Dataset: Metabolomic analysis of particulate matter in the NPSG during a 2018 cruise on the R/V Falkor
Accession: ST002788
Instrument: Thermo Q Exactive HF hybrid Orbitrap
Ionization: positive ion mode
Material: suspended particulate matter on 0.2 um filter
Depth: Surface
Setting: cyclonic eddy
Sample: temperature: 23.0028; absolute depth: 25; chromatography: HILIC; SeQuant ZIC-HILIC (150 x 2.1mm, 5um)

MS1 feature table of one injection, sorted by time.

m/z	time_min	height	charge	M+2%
223.987	12.43	4.2e4	-	-
350.899	12.43	3.7e4	-	-
83.086	12.43	3.4e4	-	-
344.207	12.43	3.1e4	-	-
122.547	12.45	3.2e4	-	-
216.123	12.48	4.1e4	-	-
102.128	12.48	3.8e4	-	-
299.185	12.48	3.4e4	-	-
231.123	12.51	5.0e4	-	-
318.155	12.51	3.4e4	-	-
336.326	12.52	3.4e4	-	-
246.932	12.54	3.2e4	-	-
110.068	12.55	3.4e4	-	-
183.113	12.57	3.0e4	-	-
177.055	12.58	3.1e4	-	-
360.238	12.60	3.8e4	-	-
348.238	12.60	3.7e4	-	-
368.897	12.60	3.3e4	-	-
101.026	12.62	8.4e4	-	-
376.197	12.62	3.5e4	-	-
331.175	12.62	3.4e4	-	-
93.041	12.62	3.1e4	-	-
239.985	12.63	3.5e4	-	-
404.264	12.63	3.2e4	-	-
196.097	12.63	3.1e4	-	-
170.089	12.65	8.2e4	-	-
151.148	12.65	5.9e4	-	-
403.135	12.65	5.1e4	-	-
284.295	12.65	3.7e4	-	-
310.186	12.65	3.6e4	-	-
142.123	12.65	3.5e4	-	-
228.159	12.65	3.1e4	-	-
83.015	12.66	8.2e4	-	-
182.024	12.66	3.9e4	-	-
236.149	12.66	3.9e4	-	-
147.080	12.66	3.1e4	-	-
264.181	12.68	4.3e4	-	-
285.030	12.69	6.8e4	-	-
368.228	12.69	3.9e4	-	-
184.030	12.69	3.0e4	-	-
